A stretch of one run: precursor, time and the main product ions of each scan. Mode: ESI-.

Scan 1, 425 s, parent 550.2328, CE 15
{"masses": [85.0293, 96.9597, 118.9409, 162.0204, 193.0322, 314.9372, 377.2631, 430.2902, 453.2214, 454.2268, 483.1046, 483.2130, 484.2099, 484.2693, 488.4483, 506.2473, 521.4997, 550.2339],
 "heights": [1, 9, 1, 1, 1, 1, 4, 2, 3, 1, 1, 1, 1, 1, 1, 1, 1, 100]}

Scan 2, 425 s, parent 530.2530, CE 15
{"masses": [75.0083, 113.0234, 245.1144, 289.1020, 447.2297, 448.2980, 449.3009, 450.3040, 451.3113, 465.2396, 466.2390, 530.2554],
 "heights": [3, 4, 6, 11, 2, 32, 70, 18, 4, 100, 9, 34]}

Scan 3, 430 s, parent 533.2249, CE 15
{"masses": [75.0077, 85.0266, 85.0306, 104.9286, 245.1113, 289.1006, 321.2395, 331.2286, 357.1637, 361.8893, 380.7474, 465.1298, 465.2391, 466.1243, 466.2428, 467.2497, 467.2607, 468.2528, 489.2191, 491.1791, 505.8322, 533.2250],
 "heights": [3, 3, 3, 3, 4, 5, 3, 3, 2, 2, 2, 4, 100, 2, 45, 3, 2, 4, 4, 3, 3, 17]}

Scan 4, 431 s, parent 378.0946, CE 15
{"masses": [145.0604, 146.0340, 148.0741, 157.0642, 159.0423, 172.0544, 185.0602, 186.0652, 256.1311, 290.0864, 293.2073, 298.1410, 298.8949, 299.1430, 301.0648, 378.0944],
 "heights": [4, 3, 2, 3, 3, 4, 7, 3, 3, 2, 2, 100, 2, 28, 2, 14]}

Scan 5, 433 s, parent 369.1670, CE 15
{"masses": [79.9576, 96.9598, 98.9551, 369.1671],
 "heights": [1, 20, 1, 100]}

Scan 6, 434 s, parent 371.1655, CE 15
{"masses": [96.9600, 97.0969, 97.9604, 98.9541, 98.9583, 98.9636, 131.8960, 164.9211, 177.0896, 184.1047, 195.1401, 196.0129, 229.1432, 241.1517, 265.1417, 278.0277, 286.1894, 289.7106, 298.1438, 369.1593, 371.1688],
 "heights": [33, 2, 2, 8, 2, 5, 1, 1, 2, 1, 2, 1, 1, 1, 1, 1, 1, 1, 1, 2, 100]}

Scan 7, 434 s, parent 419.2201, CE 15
{"masses": [80.9660, 81.0032, 89.0236, 113.0234, 116.9298, 151.0748, 197.1888, 227.1237, 241.1830, 243.0996, 243.1929, 244.1935, 257.1165, 257.1540, 331.1837, 343.0508, 372.1710, 375.2050, 375.2354, 394.1685, 401.2130, 419.2172],
 "heights": [80, 31, 40, 77, 42, 31, 31, 39, 33, 44, 54, 28, 36, 31, 31, 41, 44, 49, 54, 60, 35, 100]}

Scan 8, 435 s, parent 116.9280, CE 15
{"masses": [92.4091, 99.9274, 116.9274],
 "heights": [11, 51, 100]}

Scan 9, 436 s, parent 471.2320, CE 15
{"masses": [96.9600, 471.2323],
 "heights": [5, 100]}

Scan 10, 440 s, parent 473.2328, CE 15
{"masses": [100.9319, 114.0284, 136.9542, 187.0054, 197.1100, 206.8575, 227.1324, 229.1151, 255.1077, 273.1414, 280.1932, 293.8258, 297.2044, 299.1598, 301.8958, 345.2061, 352.1620, 369.2220, 381.2388, 408.1803, 427.2393, 471.2408],
 "heights": [19, 21, 20, 26, 24, 19, 19, 27, 28, 19, 18, 25, 100, 25, 18, 35, 29, 19, 19, 21, 29, 45]}

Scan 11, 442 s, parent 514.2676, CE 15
{"masses": [96.9610, 113.0215, 142.1058, 147.9661, 186.0172, 265.8258, 338.1573, 402.3012, 403.2969, 432.3023, 446.2805, 446.2888, 447.1819, 447.2827, 452.4678, 467.1305, 467.2556, 469.2166, 469.2732, 472.2546, 484.5194, 485.0099],
 "heights": [39, 22, 16, 16, 15, 19, 26, 16, 22, 17, 53, 24, 16, 100, 15, 29, 30, 19, 16, 23, 15, 39]}

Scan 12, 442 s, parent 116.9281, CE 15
{"masses": [99.9247, 100.9249, 101.0606, 116.9290],
 "heights": [100, 33, 6, 18]}

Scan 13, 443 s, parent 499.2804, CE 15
{"masses": [74.0316, 85.0287, 100.9325, 111.0783, 116.9278, 167.0592, 168.9974, 233.0565, 281.1865, 288.0652, 323.2087, 323.2161, 327.2452, 364.2141, 403.1472, 425.1584, 430.2046, 437.2295, 455.2116, 481.2354, 484.2140, 499.2813],
 "heights": [22, 22, 17, 21, 16, 11, 24, 16, 13, 14, 16, 18, 14, 17, 13, 21, 14, 25, 11, 15, 42, 100]}

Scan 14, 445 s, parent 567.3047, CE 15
{"masses": [113.0245, 124.9881, 177.9761, 249.0643, 296.7900, 317.2057, 318.2086, 337.1024, 345.2737, 349.8233, 364.1555, 389.2642, 391.2760, 392.2831, 393.2872, 398.6533, 409.2216, 412.3235, 419.2296, 454.2112, 550.0812, 567.3065],
 "heights": [5, 7, 6, 5, 5, 5, 5, 7, 4, 5, 5, 5, 6, 5, 5, 5, 5, 4, 5, 9, 5, 100]}

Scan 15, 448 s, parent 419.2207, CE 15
{"masses": [99.9108, 153.0131, 187.0741, 192.9553, 220.2060, 228.1201, 229.1427, 239.8874, 281.1521, 283.0923, 285.7636, 287.2006, 295.1457, 324.0143, 329.1793, 331.0432, 343.1289, 353.2279, 357.2348, 419.2182],
 "heights": [26, 61, 37, 30, 49, 30, 30, 59, 26, 45, 50, 33, 35, 59, 43, 43, 26, 26, 73, 100]}

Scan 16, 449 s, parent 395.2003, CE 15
{"masses": [59.0128, 85.0289, 113.0259, 114.0027, 130.9642, 167.0026, 175.0243, 177.8072, 193.0346, 223.9608, 247.7624, 263.2348, 266.2610, 299.1280, 326.1860, 353.2665, 369.2506, 374.9842, 377.1819, 388.6902, 393.0068, 395.2012],
 "heights": [3, 7, 3, 3, 4, 3, 3, 3, 3, 5, 3, 3, 5, 4, 3, 4, 3, 3, 3, 4, 3, 100]}

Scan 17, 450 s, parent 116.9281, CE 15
{"masses": [63.5018, 89.3556, 99.9239, 116.9282],
 "heights": [19, 23, 59, 100]}

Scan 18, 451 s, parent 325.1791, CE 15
{"masses": [117.0314, 119.0504, 155.9887, 170.0049, 183.0112, 184.0124, 185.0102, 197.0202, 197.0261, 325.1793],
 "heights": [2, 15, 4, 3, 100, 13, 3, 4, 6, 98]}

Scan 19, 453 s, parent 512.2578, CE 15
{"masses": [74.0248, 96.9600, 388.3153, 432.3035, 433.3071, 434.3098, 512.2581],
 "heights": [3, 3, 6, 100, 29, 4, 91]}

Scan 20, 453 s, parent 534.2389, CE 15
{"masses": [96.9598, 118.9415, 414.2942, 415.2953, 437.2282, 438.2310, 439.2395, 440.2466, 534.2395],
 "heights": [6, 2, 1, 1, 1, 1, 1, 1, 100]}

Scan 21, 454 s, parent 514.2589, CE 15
{"masses": [74.0239, 96.9591, 388.3108, 389.3195, 390.3191, 432.3038, 433.3067, 434.3083, 435.3137, 514.2593],
 "heights": [3, 3, 3, 7, 3, 34, 100, 30, 3, 56]}

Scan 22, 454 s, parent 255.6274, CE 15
{"masses": [97.0949, 102.9455, 106.9064, 107.0491, 116.9263, 117.0667, 118.9799, 146.9635, 179.1447, 189.0798, 195.1765, 227.0428],
 "heights": [54, 38, 52, 45, 100, 38, 93, 43, 100, 43, 67, 40]}

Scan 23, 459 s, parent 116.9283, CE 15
{"masses": [65.3293, 99.9254, 116.9275],
 "heights": [11, 100, 33]}

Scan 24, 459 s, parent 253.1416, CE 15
{"masses": [116.9284, 164.9410, 173.1179, 179.1441, 187.0056, 191.1435, 194.1688, 195.1766, 209.1525, 211.1704],
 "heights": [88, 29, 52, 62, 100, 25, 28, 62, 31, 28]}

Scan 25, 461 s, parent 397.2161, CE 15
{"masses": [72.0067, 84.9703, 85.0296, 86.0014, 102.9335, 104.9287, 113.0244, 121.9640, 146.9243, 173.0976, 221.1514, 227.7846, 235.8252, 263.1957, 269.7346, 275.7735, 289.7038, 328.7502, 331.8404, 334.2428, 359.4389, 397.2190],
 "heights": [6, 5, 7, 5, 5, 5, 9, 5, 8, 7, 8, 4, 10, 7, 7, 7, 4, 4, 5, 5, 6, 100]}

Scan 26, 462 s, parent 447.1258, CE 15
{"masses": [86.9772, 165.9973, 182.0823, 224.9649, 228.1232, 233.1582, 235.1674, 251.1050, 271.2280, 275.0295, 286.8708, 289.1163, 329.0316, 365.3728, 375.1926, 381.2173, 383.1496, 417.1069, 431.0842, 431.6667, 432.1034, 447.1211],
 "heights": [28, 10, 9, 9, 14, 12, 14, 23, 29, 35, 14, 14, 24, 12, 14, 14, 17, 20, 10, 29, 15, 100]}

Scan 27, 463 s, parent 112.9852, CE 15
{"masses": [91.6554, 99.9215, 99.9267],
 "heights": [37, 42, 100]}

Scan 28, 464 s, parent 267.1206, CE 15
{"masses": [120.1227, 137.0953, 151.1120, 160.2027, 163.1125, 164.1127, 177.1291, 179.1434, 180.1463, 205.1222, 223.1319, 224.1356, 225.1399],
 "heights": [2, 2, 4, 2, 10, 2, 15, 100, 22, 2, 100, 15, 3]}

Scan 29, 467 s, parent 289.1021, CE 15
{"masses": [96.9605, 101.9185, 124.0052, 163.1319, 178.8628, 225.0836, 226.8746, 227.8826, 230.8971, 232.1057],
 "heights": [100, 18, 38, 11, 17, 18, 9, 19, 19, 12]}

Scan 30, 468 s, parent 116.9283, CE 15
{"masses": [99.9257, 116.9292],
 "heights": [100, 43]}

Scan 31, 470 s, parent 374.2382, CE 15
{"masses": [95.0153, 148.8981, 150.9169, 232.1031, 233.1132, 238.0761, 264.9429, 272.1689, 283.0815, 285.0392, 289.1732, 295.2221, 316.1612, 331.2173, 342.2411, 374.2343],
 "heights": [25, 38, 58, 29, 29, 100, 55, 20, 22, 20, 22, 25, 32, 37, 22, 56]}

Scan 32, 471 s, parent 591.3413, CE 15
{"masses": [112.9831, 116.9298, 191.9067, 206.9010, 238.9297, 256.0482, 274.9275, 297.1519, 307.2592, 322.7957, 331.2548, 336.8309, 352.0474, 407.9885, 411.7467, 412.7580, 425.1771, 430.1549, 462.7378, 501.2043, 525.2759, 591.3434],
 "heights": [78, 53, 33, 36, 33, 36, 100, 40, 33, 47, 62, 33, 44, 71, 51, 40, 49, 76, 47, 36, 42, 73]}

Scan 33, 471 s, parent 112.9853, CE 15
{"masses": [99.9248],
 "heights": [100]}

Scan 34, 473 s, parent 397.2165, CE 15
{"masses": [77.9546, 85.0286, 108.0221, 109.9911, 139.0060, 196.9060, 200.8926, 240.8309, 254.0305, 280.1977, 296.1121, 312.1072, 313.1246, 322.8969, 333.2387, 341.1143, 351.1497, 368.0840, 369.1094, 379.2039, 382.2640, 397.2170],
 "heights": [5, 5, 6, 5, 10, 6, 5, 16, 6, 6, 5, 10, 5, 5, 8, 10, 5, 7, 17, 8, 6, 100]}

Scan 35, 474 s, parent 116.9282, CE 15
{"masses": [99.9254, 100.9255, 116.9278],
 "heights": [100, 19, 67]}

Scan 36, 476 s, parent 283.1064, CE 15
{"masses": [93.0327, 97.9317, 100.9347, 183.0368, 184.0205, 196.9454, 227.8462, 242.0187, 251.0478, 252.0556, 254.0650, 265.1760, 267.0760, 268.0800, 269.0795, 269.8224, 283.1068],
 "heights": [7, 5, 6, 3, 3, 3, 10, 5, 37, 4, 7, 4, 100, 25, 5, 6, 100]}

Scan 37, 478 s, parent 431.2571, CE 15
{"masses": [75.0083, 99.9254, 116.9269, 143.8950, 179.0686, 183.8875, 185.0793, 194.8256, 195.0893, 196.8674, 199.1698, 209.1877, 216.9385, 229.8785, 232.8316, 234.8275, 255.2371, 286.1136, 295.1302, 358.0699, 389.2593, 431.2517],
 "heights": [16, 21, 30, 17, 26, 17, 34, 21, 17, 22, 24, 22, 30, 30, 100, 17, 24, 17, 22, 32, 17, 84]}

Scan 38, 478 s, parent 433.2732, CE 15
{"masses": [117.0172, 144.9028, 174.9542, 179.0676, 191.9163, 218.8797, 256.8147, 284.0863, 303.1948, 306.1854, 320.6703, 325.7299, 347.3062, 351.0359, 357.2642, 369.1654, 370.7265, 388.2538, 391.1290, 393.2106, 399.6903, 433.2744],
 "heights": [21, 20, 41, 29, 26, 19, 27, 26, 47, 35, 24, 21, 16, 19, 25, 20, 17, 22, 21, 19, 16, 100]}

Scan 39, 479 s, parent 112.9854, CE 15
{"masses": [65.6573, 99.9254, 100.3425, 104.0572],
 "heights": [22, 100, 19, 40]}

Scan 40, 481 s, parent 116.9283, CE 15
{"masses": [99.9261, 100.1254, 100.9259, 101.9229, 116.9294],
 "heights": [100, 18, 17, 32, 36]}

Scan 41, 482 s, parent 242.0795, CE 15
{"masses": [130.9679, 151.0251, 153.9111, 181.8670, 226.1512, 242.0792],
 "heights": [100, 65, 92, 96, 58, 81]}

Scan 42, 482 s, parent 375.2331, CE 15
{"masses": [83.0139, 85.0277, 100.0843, 113.0222, 130.9666, 150.9139, 151.9136, 154.9982, 193.9064, 234.8327, 243.0989, 283.1506, 329.1518, 375.2294],
 "heights": [17, 15, 12, 19, 13, 16, 14, 14, 14, 12, 20, 29, 17, 100]}

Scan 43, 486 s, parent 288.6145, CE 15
{"masses": [96.9578, 106.9806, 117.9272, 155.9502, 199.8876, 209.8695, 221.0450, 274.2042],
 "heights": [94, 67, 58, 94, 58, 79, 100, 61]}

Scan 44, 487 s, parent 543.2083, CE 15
{"masses": [65.9090, 72.0164, 77.0007, 145.9424, 152.9227, 156.9566, 166.0880, 206.8917, 210.9033, 217.0829, 262.1042, 293.0277, 299.1946, 325.1794, 365.7100, 367.1850, 368.1793, 401.0669, 413.8036, 454.2096, 475.1198, 479.2494],
 "heights": [37, 26, 23, 34, 30, 40, 23, 47, 24, 39, 40, 76, 100, 93, 24, 47, 40, 67, 37, 24, 29, 33]}

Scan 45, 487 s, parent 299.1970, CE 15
{"masses": [143.9441, 161.0567, 161.0602, 165.0868, 166.0072, 194.0813, 197.0555, 210.0954, 218.8842, 227.0316, 233.1127, 248.8365, 254.1236, 268.0929, 268.1142, 269.0647, 270.0732, 272.0744, 283.1136, 284.0902, 284.3068, 285.0913],
 "heights": [8, 11, 6, 6, 5, 10, 10, 8, 9, 6, 7, 7, 14, 7, 12, 6, 7, 6, 20, 100, 12, 15]}

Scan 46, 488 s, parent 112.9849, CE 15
{"masses": [60.4046, 95.5127, 99.9224, 99.9260],
 "heights": [18, 17, 34, 100]}

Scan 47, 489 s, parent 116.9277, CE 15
{"masses": [53.0157, 54.0032, 99.9251],
 "heights": [35, 27, 100]}

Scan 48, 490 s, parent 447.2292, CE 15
{"masses": [56.0249, 85.0298, 91.0193, 111.0030, 113.0241, 153.1130, 174.9521, 195.9489, 233.1527, 234.8188, 284.7419, 300.8102, 311.1655, 334.8496, 339.2281, 350.7531, 368.7373, 375.2451, 376.0055, 390.3419, 420.2080, 447.2272],
 "heights": [7, 12, 8, 16, 16, 8, 13, 8, 11, 7, 11, 16, 8, 7, 13, 10, 13, 7, 11, 9, 7, 100]}

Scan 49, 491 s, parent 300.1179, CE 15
{"masses": [188.9440, 190.1954, 196.9074, 205.0603, 219.0727, 257.2129, 266.9993, 267.7637],
 "heights": [70, 45, 100, 100, 55, 52, 88, 45]}

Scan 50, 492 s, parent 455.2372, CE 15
{"masses": [96.9596, 103.9985, 137.0371, 205.9394, 227.8473, 282.8417, 311.1589, 311.2307, 315.1390, 321.7626, 339.2475, 345.2787, 379.3997, 389.2662, 391.2677, 391.2793, 395.2587, 400.8850, 411.2160, 413.1543, 453.2437, 455.2379],
 "heights": [11, 1, 1, 1, 1, 1, 1, 1, 1, 1, 1, 1, 1, 1, 1, 5, 1, 1, 1, 1, 1, 100]}

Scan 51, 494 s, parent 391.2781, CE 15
{"masses": [102.9452, 102.9506, 113.9442, 116.9251, 120.9928, 151.9149, 183.0089, 184.0125, 195.9697, 197.0258, 222.9267, 228.8366, 246.9727, 261.9119, 289.0766, 325.1791, 326.1827, 326.8036, 343.2598, 356.2632, 369.9009, 391.2763],
 "heights": [8, 11, 9, 6, 6, 5, 45, 8, 5, 6, 9, 5, 5, 8, 6, 100, 9, 5, 6, 10, 5, 20]}

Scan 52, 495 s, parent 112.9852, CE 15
{"masses": [97.9282, 99.9244],
 "heights": [20, 100]}

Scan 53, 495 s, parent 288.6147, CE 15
{"masses": [126.9409, 143.8962, 203.0357, 220.9112, 243.0616, 245.1415, 272.0814, 274.7746],
 "heights": [44, 46, 100, 73, 83, 54, 71, 39]}

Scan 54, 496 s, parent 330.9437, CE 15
{"masses": [99.9262, 132.9981, 134.0027, 134.0095, 135.1166, 160.0517, 172.9429, 184.8721, 190.0186, 190.0244, 196.9408, 209.1255, 265.1432, 314.1399, 314.1493, 315.1497, 330.9420],
 "heights": [46, 24, 67, 21, 45, 16, 19, 20, 28, 24, 100, 38, 20, 49, 13, 25, 54]}

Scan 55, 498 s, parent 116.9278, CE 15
{"masses": [54.1213, 99.9254, 101.9231, 116.9297],
 "heights": [6, 100, 7, 33]}

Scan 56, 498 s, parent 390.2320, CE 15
{"masses": [99.9253, 116.9274, 138.8922, 148.8953, 166.0710, 174.0273, 183.0119, 230.0241, 230.0453, 239.0900, 245.7502, 248.1040, 281.1527, 304.9753, 311.1909, 324.8088, 325.1801, 326.1698, 326.1877, 333.1634, 358.8182, 390.2346],
 "heights": [8, 6, 4, 7, 5, 4, 36, 4, 5, 6, 5, 9, 5, 6, 6, 5, 100, 5, 13, 9, 5, 14]}

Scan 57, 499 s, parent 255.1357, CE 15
{"masses": [102.9474, 135.0443, 150.0980, 151.9225, 167.9160, 184.0135, 188.8552, 188.8665, 203.8578, 229.0228, 236.1767],
 "heights": [25, 29, 97, 43, 72, 30, 46, 25, 25, 62, 100]}

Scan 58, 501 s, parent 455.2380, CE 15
{"masses": [52.9286, 83.9389, 96.9598, 99.0017, 136.8924, 141.1249, 189.1266, 196.9392, 212.0361, 221.8304, 289.6842, 310.8066, 344.9173, 353.8445, 362.3546, 374.1598, 400.4385, 404.2755, 409.2374, 444.2549, 452.0793, 455.2369],
 "heights": [2, 2, 20, 1, 1, 1, 1, 1, 1, 1, 2, 1, 1, 2, 2, 1, 2, 3, 2, 1, 3, 100]}

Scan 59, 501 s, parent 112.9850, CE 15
{"masses": [60.6084, 99.9257],
 "heights": [9, 100]}

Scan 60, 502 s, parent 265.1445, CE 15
{"masses": [66.9731, 96.9604, 98.9789, 125.9111, 195.0464, 219.1297, 247.8127, 265.1436],
 "heights": [10, 43, 12, 24, 19, 13, 11, 100]}

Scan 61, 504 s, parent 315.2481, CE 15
{"masses": [112.9842, 126.0994, 141.9372, 167.1416, 209.8674, 227.1033, 271.2171, 271.2236],
 "heights": [36, 30, 32, 30, 53, 40, 38, 100]}

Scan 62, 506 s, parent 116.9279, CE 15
{"masses": [99.9247, 99.9833, 100.9263, 116.9273],
 "heights": [100, 16, 39, 22]}

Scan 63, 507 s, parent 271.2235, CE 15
{"masses": [52.9960, 116.9275, 158.8683, 189.9689, 271.2241],
 "heights": [41, 85, 83, 39, 100]}

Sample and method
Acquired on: Waters SYNAPT G2-S
